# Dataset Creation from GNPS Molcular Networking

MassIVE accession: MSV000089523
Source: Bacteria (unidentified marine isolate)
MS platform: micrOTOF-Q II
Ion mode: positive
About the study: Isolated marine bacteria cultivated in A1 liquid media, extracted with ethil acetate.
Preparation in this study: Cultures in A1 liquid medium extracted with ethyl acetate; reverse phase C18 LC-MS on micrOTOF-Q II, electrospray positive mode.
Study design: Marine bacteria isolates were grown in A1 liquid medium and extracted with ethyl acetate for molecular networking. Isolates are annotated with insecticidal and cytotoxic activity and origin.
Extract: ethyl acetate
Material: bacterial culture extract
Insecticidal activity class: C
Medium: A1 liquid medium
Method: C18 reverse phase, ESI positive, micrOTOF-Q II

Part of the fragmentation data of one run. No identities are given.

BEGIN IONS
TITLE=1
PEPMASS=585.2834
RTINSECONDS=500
140.066 5
147.070 6
261.122 8
264.085 7
269.099 7
270.112 5
278.108 6
291.126 5
297.065 8
311.128 6
324.126 7
336.053 6
361.149 6
376.156 6
400.173 6
451.204 6
456.159 6
497.176 7
501.240 5
568.210 6
583.202 10
585.280 100
END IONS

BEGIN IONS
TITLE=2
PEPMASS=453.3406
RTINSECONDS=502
100.107 11
110.063 1
111.050 1
120.078 2
131.037 1
182.150 1
245.130 1
319.154 4
320.150 1
336.224 2
417.320 1
435.156 1
435.331 26
436.332 6
437.348 1
451.196 1
453.342 100
END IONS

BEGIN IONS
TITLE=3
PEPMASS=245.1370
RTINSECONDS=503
91.050 4
97.063 2
98.054 14
103.052 44
104.058 5
105.068 3
112.028 4
120.079 100
121.081 9
125.068 4
126.062 2
131.048 4
137.071 4
153.067 6
154.073 17
172.115 2
END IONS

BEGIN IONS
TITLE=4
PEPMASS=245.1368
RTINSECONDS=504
91.049 5
97.042 3
98.053 15
103.052 57
104.055 5
105.068 4
112.027 5
118.062 3
119.071 2
120.079 100
121.082 8
125.071 5
126.066 2
131.050 3
137.070 4
153.067 6
154.075 18
155.078 2
172.112 2
245.133 4
END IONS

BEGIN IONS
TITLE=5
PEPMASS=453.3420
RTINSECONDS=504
100.109 16
101.112 2
111.043 2
112.069 1
120.073 1
126.091 1
182.152 1
319.153 2
320.149 1
326.283 1
336.240 1
435.148 1
435.332 26
436.336 6
437.339 1
451.189 1
453.342 100
END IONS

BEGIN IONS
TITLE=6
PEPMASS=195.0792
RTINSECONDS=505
91.051 48
93.051 59
95.003 29
106.031 34
107.032 46
108.082 30
116.108 30
117.048 76
118.068 67
121.088 27
122.091 35
123.091 28
124.062 41
125.068 60
128.061 27
131.093 32
133.104 32
136.073 100
137.079 33
140.088 27
151.077 27
155.075 37
END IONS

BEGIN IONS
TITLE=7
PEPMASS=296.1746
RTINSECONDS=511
94.063 1
95.052 1
105.069 1
110.055 1
115.057 2
117.050 1
121.074 1
141.055 1
155.072 1
182.081 5
195.109 1
258.187 1
262.162 1
267.143 1
277.713 1
279.147 27
279.875 2
280.155 4
281.151 1
290.736 1
294.109 1
296.177 100
END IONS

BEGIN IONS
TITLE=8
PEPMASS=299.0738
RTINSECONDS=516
91.049 3
107.043 5
109.045 4
113.067 6
114.027 13
115.032 4
123.066 4
130.065 6
151.080 4
158.064 5
265.027 48
266.030 11
267.116 100
268.115 13
269.119 6
272.064 4
281.124 4
281.188 4
282.049 70
283.048 11
283.139 6
297.164 15
END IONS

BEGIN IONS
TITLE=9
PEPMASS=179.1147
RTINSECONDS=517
89.941 9
93.867 6
96.076 33
105.077 31
106.072 50
107.048 62
108.027 30
108.080 32
109.095 32
115.047 31
117.009 8
121.065 100
123.066 22
130.057 36
132.037 28
135.083 47
136.017 23
136.108 20
139.136 10
142.103 32
145.056 18
164.086 16
END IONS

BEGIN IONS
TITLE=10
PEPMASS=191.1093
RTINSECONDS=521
89.031 14
92.052 16
93.047 20
94.027 18
95.060 15
97.063 24
103.060 16
104.050 18
105.072 86
106.066 20
107.050 22
107.119 13
109.069 100
116.053 42
117.050 22
118.051 16
119.064 24
121.097 23
128.065 43
129.064 18
151.042 23
159.081 16
END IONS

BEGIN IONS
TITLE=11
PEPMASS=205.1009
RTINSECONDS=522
90.026 6
103.048 8
104.055 6
105.068 10
106.028 100
107.039 8
114.034 6
115.053 45
117.058 25
118.057 6
120.052 11
129.047 4
131.069 7
132.078 16
134.053 5
143.068 4
145.072 4
149.030 4
156.050 4
186.061 5
188.069 22
189.077 5
END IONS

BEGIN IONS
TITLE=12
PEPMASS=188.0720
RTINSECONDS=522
91.045 13
95.077 12
97.005 23
102.041 10
103.046 22
104.042 11
105.028 16
106.025 100
109.097 15
112.023 17
115.050 12
117.057 19
118.056 13
126.029 30
127.035 25
128.062 16
129.055 14
130.053 23
131.087 13
138.038 17
162.052 15
188.070 18
END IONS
